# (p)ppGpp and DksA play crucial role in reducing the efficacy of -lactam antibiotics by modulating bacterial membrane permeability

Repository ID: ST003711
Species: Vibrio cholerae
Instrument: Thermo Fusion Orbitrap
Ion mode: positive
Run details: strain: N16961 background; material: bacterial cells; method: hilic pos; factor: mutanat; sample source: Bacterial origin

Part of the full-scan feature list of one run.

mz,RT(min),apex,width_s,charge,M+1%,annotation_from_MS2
136.940,7.63,7.6e4,37,-,-,
393.286,7.78,9.9e4,312,1,27,
160.901,7.81,1.4e5,57,-,-,
89.107,7.96,3.1e5,142,-,-,
72.081,8.19,4.4e5,145,-,-,
147.113,8.52,7.1e5,12,1,7,
130.086,8.52,2.3e5,12,1,7,C6H12NO2+
102.091,8.52,1.5e5,12,1,5,C5H12NO+
84.081,8.55,1.2e5,16,1,6,
175.119,8.61,6.0e5,12,1,7,Arginine; C6H14N4O2 [M+H]+
130.098,8.63,2.6e5,14,1,6,C5H12N3O+
127.098,8.63,1.2e5,14,1,7,C5H11N4+
188.176,9.46,7.6e4,105,-,-,
157.170,10.79,1.1e5,37,1,10,C9H21N2+
176.875,11.97,1.2e5,752,-,-,
140.002,13.22,8.5e4,699,-,-,
174.160,15.61,2.6e5,232,-,-,C8H20N3O+
163.133,16.35,6.8e4,742,-,-,
419.316,18.30,1.2e5,678,1,28,C26H43O4+
445.120,18.33,1.0e5,273,-,-,
139.112,18.36,9.9e4,208,-,-,Isophorone; C9H14O [M+H]+
304.248,18.36,8.9e4,333,-,-,C16H30O4 [M+NH4]+
462.147,18.48,1.2e6,291,1,30,
135.102,19.16,1.4e5,809,-,-,
276.196,19.55,9.0e4,12,1,15,
526.431,19.61,1.6e5,9,1,29,
482.405,19.61,1.5e5,9,1,27,C25H56NO7+
570.458,19.61,1.3e5,9,1,32,C29H64NO9+
614.484,19.61,1.0e5,9,1,35,
512.416,19.61,8.9e4,9,1,24,C26H58NO8+
556.442,19.61,8.0e4,7,1,31,
468.390,19.61,7.9e4,9,1,25,
343.296,19.61,6.8e4,9,1,20,C19H39N2O3+
279.159,19.63,3.3e5,11,1,17,
438.379,19.63,1.3e5,9,1,20,
149.023,19.63,1.2e5,11,1,11,C8H5O3+
317.115,19.63,9.4e4,9,1,14,
540.447,19.63,7.5e4,11,1,31,C28H62NO8+
496.421,19.63,6.8e4,11,1,32,
297.058,19.66,3.5e5,9,1,11,
116.053,19.66,1.1e5,9,-,-,
391.284,19.69,1.3e5,12,1,21,
371.316,19.69,1.2e5,14,1,24,Di(2-ethylhexyl) adipate; C22H42O4 [M+H]+
356.352,19.69,7.2e4,14,1,26,C22H46NO2+
338.342,19.69,6.8e4,12,1,27,
174.160,19.75,4.7e5,194,-,-,
663.454,19.93,8.1e4,21,1,44,C42H64O4P+
680.480,19.96,2.0e5,23,1,47,
195.186,19.96,6.9e4,12,1,13,C12H23N2+
721.507,19.96,6.8e4,23,1,52,C44H70N2O4P+
532.440,19.99,2.5e5,21,1,34,
553.369,19.99,1.7e5,21,1,38,
242.284,20.29,1.3e6,9,1,17,Tetrabutylammonium; C16H36N [M]+
